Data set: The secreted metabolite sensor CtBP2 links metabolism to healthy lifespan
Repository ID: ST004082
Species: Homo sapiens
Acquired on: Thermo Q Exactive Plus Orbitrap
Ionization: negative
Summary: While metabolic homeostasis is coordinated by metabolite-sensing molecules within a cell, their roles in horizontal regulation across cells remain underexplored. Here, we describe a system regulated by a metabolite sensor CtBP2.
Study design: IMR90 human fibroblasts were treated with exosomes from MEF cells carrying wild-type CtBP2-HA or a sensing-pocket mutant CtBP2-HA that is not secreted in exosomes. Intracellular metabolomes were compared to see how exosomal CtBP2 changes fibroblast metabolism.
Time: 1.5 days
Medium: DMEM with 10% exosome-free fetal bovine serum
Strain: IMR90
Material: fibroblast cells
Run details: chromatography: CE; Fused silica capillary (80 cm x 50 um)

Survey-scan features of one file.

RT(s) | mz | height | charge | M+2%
141 | 786.786 | 5.2e4 | - | -
141 | 688.807 | 4.4e4 | - | -
141 | 722.786 | 4.2e4 | - | -
141 | 650.853 | 4.1e4 | - | -
141 | 552.894 | 4.0e4 | - | -
141 | 552.876 | 4.0e4 | - | -
141 | 488.877 | 3.8e4 | - | -
141 | 454.899 | 3.1e4 | - | -
141 | 626.808 | 3.0e4 | - | -
141 | 586.854 | 2.8e4 | - | -
141 | 528.831 | 2.7e4 | - | -
141 | 155.002 | 2.6e4 | - | -
141 | 590.832 | 2.1e4 | - | -
141 | 159.992 | 1.9e4 | - | -
141 | 356.922 | 1.6e4 | - | -
141 | 588.852 | 1.6e4 | - | -
141 | 490.875 | 1.4e4 | - | -
141 | 238.994 | 1.4e4 | - | -
141 | 760.743 | 1.1e4 | - | -
141 | 258.945 | 8.0e3 | - | -
141 | 650.833 | 7.5e3 | - | -
141 | 71.911 | 5.3e3 | - | -
142 | 330.879 | 1.1e5 | 1 | 31
142 | 158.970 | 1.0e5 | 1 | 12
142 | 428.856 | 9.3e4 | 1 | 39
142 | 141.017 | 4.5e4 | 1 | -
142 | 564.789 | 1.8e4 | - | -
142 | 492.836 | 1.2e4 | - | -
142 | 662.766 | 1.2e4 | - | -
142 | 688.789 | 1.2e4 | - | -
142 | 590.813 | 1.0e4 | - | -
142 | 528.812 | 1.0e4 | - | -
142 | 454.879 | 9.0e3 | - | -
142 | 552.856 | 8.5e3 | - | -
142 | 724.766 | 8.2e3 | - | -
142 | 626.789 | 7.8e3 | - | -
142 | 778.012 | 7.3e3 | - | -
142 | 181.072 | 6.3e3 | - | -
142 | 506.833 | 5.8e3 | - | -
142 | 160.949 | 3.5e4 | - | -
142 | 466.812 | 2.1e4 | - | -
142 | 388.911 | 1.4e4 | - | -
142 | 430.835 | 1.3e4 | - | -
142 | 408.856 | 1.2e4 | - | -
142 | 196.945 | 1.1e4 | - | -
142 | 290.934 | 8.5e3 | - | -
142 | 296.882 | 8.5e3 | - | -
142 | 370.814 | 8.2e3 | - | -
142 | 356.903 | 8.0e3 | - | -
142 | 486.888 | 8.0e3 | - | -
142 | 426.867 | 7.7e3 | - | -
142 | 468.791 | 6.9e3 | - | -
142 | 386.846 | 6.5e3 | - | -
142 | 288.869 | 5.2e3 | - | -
143 | 192.957 | 2.0e4 | - | -
143 | 406.791 | 1.7e4 | - | -
143 | 272.837 | 1.5e4 | - | -
143 | 310.879 | 1.3e4 | - | -
143 | 328.890 | 1.0e4 | - | -
143 | 332.858 | 8.6e3 | - | -
143 | 116.959 | 7.6e3 | - | -
143 | 366.846 | 1.0e4 | - | -
143 | 408.789 | 5.0e3 | - | -
144 | 94.981 | 3.5e4 | - | -
144 | 308.814 | 2.5e4 | - | -
144 | 270.858 | 8.9e3 | - | -
144 | 190.892 | 8.4e3 | - | -
144 | 234.900 | 8.2e3 | - | -
144 | 368.835 | 2.7e4 | - | -
144 | 152.936 | 8.7e3 | - | -
144 | 348.835 | 8.2e3 | - | -
144 | 306.825 | 7.4e3 | - | -
144 | 386.791 | 6.1e3 | - | -
144 | 542.723 | 5.9e3 | - | -
144 | 150.947 | 5.9e3 | - | -
144 | 444.747 | 5.7e3 | - | -
144 | 234.882 | 5.4e3 | - | -
144 | 134.925 | 5.4e3 | - | -
144 | 330.825 | 5.4e3 | - | -
144 | 310.812 | 5.0e3 | - | -
145 | 232.902 | 7.6e4 | - | -
145 | 230.913 | 1.6e4 | - | -
145 | 504.767 | 1.3e4 | - | -
145 | 252.847 | 9.2e3 | - | -
145 | 268.869 | 8.3e3 | - | -
145 | 464.823 | 5.7e3 | - | -
145 | 174.947 | 2.7e4 | - | -
145 | 75.561 | 1.6e4 | - | -
145 | 154.947 | 6.7e3 | - | -
145 | 194.937 | 5.1e3 | - | -
146 | 176.936 | 1.3e4 | - | -
147 | 134.925 | 6.1e3 | - | -
148 | 602.744 | 6.6e3 | - | -
148 | 640.700 | 5.3e3 | - | -
148 | 174.947 | 3.1e4 | - | -
148 | 76.970 | 1.3e4 | - | -
150 | 94.980 | 3.4e4 | - | -
151 | 108.996 | 3.2e4 | - | -
151 | 555.994 | 5.5e3 | - | -
152 | 176.936 | 2.4e4 | - | -
152 | 75.562 | 1.8e4 | - | -
152 | 76.970 | 1.4e4 | - | -
153 | 94.981 | 3.9e4 | - | -
154 | 662.765 | 6.6e3 | - | -
156 | 176.936 | 2.2e4 | - | -
157 | 682.015 | 1.8e4 | 1 | -
158 | 76.970 | 1.5e4 | - | -
160 | 94.981 | 4.2e4 | - | -
160 | 176.936 | 2.6e4 | - | -
160 | 254.913 | 5.5e3 | - | -
160 | 76.970 | 1.5e4 | - | -
160 | 236.902 | 7.6e3 | - | -
161 | 75.561 | 1.7e4 | - | -
161 | 526.833 | 1.5e4 | - | -
161 | 624.809 | 1.0e4 | - | -
161 | 96.960 | 8.1e3 | - | -
161 | 158.925 | 6.8e3 | - | -
163 | 76.970 | 1.5e4 | - | -
163 | 174.947 | 3.5e4 | - | -
163 | 108.996 | 3.2e4 | - | -
164 | 292.923 | 8.8e4 | - | -
164 | 610.799 | 8.0e3 | - | -
164 | 512.822 | 7.4e3 | - | -
164 | 98.974 | 6.4e3 | - | -
165 | 345.015 | 1.3e5 | - | -
165 | 282.957 | 1.3e5 | - | -
165 | 364.960 | 1.2e5 | - | -
165 | 263.012 | 1.1e5 | 1 | -
165 | 410.987 | 8.1e4 | - | -
165 | 446.963 | 8.0e4 | - | -
165 | 328.984 | 7.3e4 | 1 | -
165 | 492.990 | 5.7e4 | - | -
165 | 574.993 | 4.6e4 | - | -
165 | 224.023 | 4.3e4 | - | -
165 | 99.006 | 4.1e4 | - | -
165 | 342.978 | 3.0e4 | - | -
165 | 509.021 | 3.0e4 | - | -
165 | 306.026 | 2.9e4 | - | -
165 | 142.996 | 2.9e4 | - | -
165 | 403.000 | 2.8e4 | - | -
165 | 320.997 | 2.8e4 | - | -
165 | 485.003 | 2.3e4 | - | -
165 | 386.942 | 2.3e4 | - | -
165 | 442.992 | 1.7e4 | - | -
165 | 450.979 | 1.7e4 | - | -
165 | 426.961 | 1.4e4 | - | -
165 | 506.901 | 1.3e4 | - | -
165 | 590.966 | 1.2e4 | - | -
165 | 471.008 | 8.7e3 | - | -
165 | 389.005 | 7.7e3 | - | -
165 | 576.972 | 6.5e3 | - | -
165 | 762.039 | 5.9e3 | - | -
165 | 528.883 | 5.9e3 | - | -
165 | 530.946 | 5.4e3 | - | -
166 | 181.009 | 1.5e5 | 1 | -
166 | 260.975 | 9.1e4 | 1 | -
166 | 246.981 | 7.3e4 | - | -
166 | 156.991 | 6.5e4 | - | -
166 | 238.994 | 3.1e4 | 1 | -
166 | 380.934 | 2.7e4 | - | -
166 | 368.976 | 2.6e4 | - | -
166 | 360.989 | 2.0e4 | - | -
166 | 286.973 | 2.0e4 | - | -
166 | 322.950 | 1.8e4 | - | -
166 | 402.916 | 1.7e4 | - | -
166 | 462.937 | 1.7e4 | - | -
166 | 484.919 | 1.7e4 | - | -
166 | 342.895 | 1.6e4 | - | -
166 | 424.898 | 1.5e4 | - | -
166 | 278.986 | 1.3e4 | - | -
166 | 470.925 | 1.1e4 | - | -
166 | 434.948 | 1.0e4 | - | -
166 | 352.945 | 9.9e3 | - | -
166 | 304.939 | 8.4e3 | - | -
166 | 113.022 | 8.0e3 | - | -
166 | 196.983 | 6.8e3 | - | -
166 | 358.952 | 6.2e3 | - | -
166 | 494.969 | 5.1e3 | - | -
166 | 178.972 | 1.4e5 | 1 | -
166 | 200.954 | 3.2e4 | - | -
166 | 298.931 | 3.0e4 | - | -
166 | 204.970 | 1.6e4 | - | -
166 | 240.947 | 1.4e4 | - | -
166 | 182.988 | 1.0e4 | - | -
166 | 388.921 | 8.9e3 | - | -
166 | 440.872 | 8.4e3 | - | -
166 | 320.913 | 8.3e3 | - | -
166 | 258.986 | 8.3e3 | - | -
166 | 270.942 | 6.4e3 | - | -
166 | 306.919 | 6.4e3 | - | -
166 | 418.890 | 5.0e3 | - | -
167 | 260.892 | 3.1e4 | - | -
167 | 176.983 | 2.0e4 | - | -
167 | 358.869 | 1.3e4 | - | -
167 | 224.916 | 1.1e4 | - | -
167 | 206.950 | 1.1e4 | - | -
167 | 144.975 | 9.9e3 | - | -
167 | 276.949 | 9.3e3 | - | -
167 | 278.932 | 9.2e3 | - | -
167 | 380.851 | 8.3e3 | - | -
